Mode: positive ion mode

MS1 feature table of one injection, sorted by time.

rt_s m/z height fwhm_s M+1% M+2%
733 158.961 5.5e1 4 - -
734 165.990 1.6e1 7 - -
734 139.990 5.5e1 12 - -
734 141.963 4.9e1 9 - -
734 143.965 3.2e1 15 - -
734 178.992 1.5e1 5 - -
734 137.968 1.5e1 6 - -
735 295.218 2.2e1 5 - -
735 184.985 3.8e1 6 - -
735 240.097 2.4e1 6 - -
736 277.211 4.2e1 4 - -
737 335.249 2.7e1 2 - -
737 158.002 2.2e1 4 - -
737 130.972 1.8e1 6 - -
737 115.970 2.6e1 18 - -
737 101.072 1.5e1 7 - -
738 137.971 1.7e1 17 - -
738 128.956 2.4e1 7 - -
739 223.989 3.1e1 5 - -
740 125.974 1.4e1 4 - -
740 184.988 4.3e1 6 - -
740 100.018 1.5e1 23 - -
741 158.964 5.3e1 18 - -
742 335.253 4.1e1 6 - -
742 111.525 4.0e1 25 - -
742 703.346 3.0e1 4 - -
743 145.955 1.7e1 8 - -
745 117.969 1.8e1 5 - -
745 184.985 5.1e1 9 - -
746 112.522 2.6e1 25 - -
747 128.954 2.4e1 5 - -
748 141.963 4.7e1 3 - -
748 110.024 4.1e1 52 - -
748 223.989 2.8e1 6 - -
749 539.280 5.3e1 4 - -
749 154.994 2.0e1 4 - -
750 539.284 5.7e1 5 38 -
750 355.271 4.2e1 4 - -
751 158.961 4.2e1 5 - -
751 263.228 3.8e1 4 - -
751 143.968 3.4e1 7 - -
751 128.958 2.0e1 10 - -
751 544.307 5.6e1 4 - -
751 240.094 2.6e1 4 - -
752 289.633 3.0e1 6 - -
752 617.244 1.7e1 4 - -
752 140.959 1.7e1 11 - -
752 621.244 1.7e1 6 - -
752 290.130 1.4e1 7 - -
753 113.022 2.4e1 7 - -
753 141.964 4.6e1 4 - -
753 313.898 1.4e1 5 - -
754 117.967 1.4e1 7 - -
754 223.986 2.9e1 13 - -
755 149.027 5.4e1 6 - -
755 301.134 3.6e1 3 - -
757 141.972 5.8e1 3 - -
757 158.004 2.4e1 12 - -
757 137.963 1.5e1 5 - -
757 138.980 1.5e1 5 - -
758 115.971 2.6e1 7 - -
758 241.889 2.3e1 5 - -
761 139.992 6.7e1 26 - -
762 142.991 1.6e1 5 - -
762 184.984 4.5e1 15 - -
762 141.000 2.6e1 8 - -
763 158.964 4.7e1 20 - -
763 117.968 1.7e1 5 - -
764 165.987 2.8e1 7 - -
764 182.971 5.4e1 8 - -
764 545.355 2.3e1 4 - -
764 130.974 1.5e1 3 - -
765 182.966 4.7e1 5 - -
766 622.326 2.6e1 4 - -
766 115.972 2.4e1 12 - -
766 139.993 6.4e1 6 - -
766 141.965 5.0e1 6 - -
766 112.523 2.4e1 8 - -
767 113.969 4.3e1 24 - -
768 143.963 4.5e1 20 - -
768 154.996 1.7e1 4 - -
768 140.958 1.6e1 7 - -
769 165.991 2.2e1 3 - -
769 529.217 2.0e1 5 - -
769 158.967 3.9e1 5 - -
769 158.004 2.0e1 8 - -
769 472.221 1.8e1 4 - -
770 471.229 5.2e1 6 - -
770 141.959 3.7e1 10 - -
770 529.234 1.5e1 8 - -
770 113.968 3.3e1 11 - -
771 140.999 2.6e1 5 - -
771 532.244 1.4e1 3 - -
773 531.240 6.0e1 7 - -
773 158.963 3.5e1 5 - -
773 145.959 1.8e1 3 - -
773 472.236 1.5e1 4 - -
773 562.174 1.5e1 5 - -
774 491.251 4.9e1 9 - -
774 184.987 4.8e1 7 - -
774 143.963 4.4e1 7 - -
774 565.179 3.8e1 5 32 -
774 509.257 8.3e1 9 - -
774 473.236 5.6e1 2 - -
774 548.334 3.4e1 5 - -
774 101.076 1.7e1 16 - -
775 165.989 2.4e1 5 - -
775 473.122 1.5e1 3 - -
776 184.983 4.8e1 12 - -
776 158.967 3.3e1 6 - -
776 115.971 2.7e1 4 - -
776 243.881 2.3e1 9 - -
777 165.986 2.2e1 4 - -
777 709.402 1.6e1 5 - -
778 145.958 2.2e1 4 - -
778 101.076 1.7e1 5 - -
779 580.284 6.1e1 4 - -
779 113.021 2.8e1 26 - -
779 228.226 2.7e1 3 - -
779 581.280 2.9e1 4 - -
780 545.354 3.9e1 5 - -
780 115.967 2.3e1 6 - -
780 461.699 2.1e1 3 - -
780 747.371 4.1e1 4 - -
780 969.367 2.1e1 4 - -
780 468.190 1.5e1 5 - -
781 927.365 6.7e1 5 - -
781 900.904 5.6e1 3 - -
781 903.401 5.6e1 5 - -
781 271.181 4.5e1 5 - -
781 273.074 3.6e1 4 - -
781 158.963 3.6e1 8 - -
781 899.400 2.6e1 4 - -
781 911.406 1.8e1 4 - -
781 722.439 1.6e1 3 - -
781 931.365 3.6e1 4 - -
781 789.354 3.2e1 3 - -
781 975.385 3.2e1 4 - -
781 1338.147 2.8e1 3 - -
781 930.391 2.7e1 3 - -
781 749.355 2.5e1 3 - -
781 425.269 2.3e1 5 - -
781 609.322 2.2e1 6 - -
782 609.303 1.6e1 5 - -
782 303.679 4.0e1 4 - -
782 186.982 3.0e1 3 - -
783 113.971 3.5e1 9 - -
783 128.955 1.7e1 7 - -
784 111.524 4.3e1 35 - -
784 112.522 3.2e1 25 - -
785 165.985 1.8e1 6 - -
785 182.969 4.9e1 6 - -
785 140.997 2.9e1 9 - -
786 899.412 2.7e1 2 - -
786 271.186 9.0e1 4 - -
786 975.365 4.7e1 3 - -
786 467.191 4.6e1 4 - -
786 855.443 3.0e1 4 80 -
786 269.171 1.8e1 3 - -
787 926.363 8.8e1 5 - -
787 466.698 8.7e1 4 - -
787 335.249 7.3e1 4 - -
787 900.411 6.3e1 2 - -
787 464.695 5.6e1 4 - -
787 929.363 5.2e1 4 - -
787 968.374 5.0e1 3 - -
787 928.375 4.1e1 4 - -
787 596.268 3.7e1 4 - -
787 545.352 3.6e1 5 - -
787 337.268 3.0e1 3 - -
787 789.365 2.5e1 5 - -
787 812.401 2.0e1 5 - -
787 336.242 1.8e1 3 - -
787 461.691 1.6e1 4 - -
787 590.389 1.6e1 6 - -
787 587.299 1.6e1 3 - -
788 279.186 4.5e1 3 - -
788 154.972 3.0e1 7 - -
788 977.375 3.0e1 2 57 -
788 463.697 2.4e1 4 - -
788 546.363 2.3e1 4 - -
788 100.021 1.5e1 6 - -
788 261.215 2.3e1 5 - -
788 137.969 1.8e1 6 - -
789 111.527 4.0e1 6 - -
789 158.963 2.7e1 5 - -
790 142.994 1.4e1 6 - -
791 145.957 2.5e1 6 - -
791 546.377 1.5e1 3 - -
793 524.263 2.2e1 5 - -
793 158.005 1.8e1 5 - -
793 223.986 3.9e1 21 - -
793 100.018 1.7e1 6 - -
794 335.240 1.5e1 3 - -
795 313.898 1.6e1 7 - -
796 113.969 3.7e1 7 - -
796 137.968 2.0e1 5 - -
796 182.965 5.4e1 11 - -
797 165.988 2.3e1 9 - -
797 331.275 2.2e1 5 - -
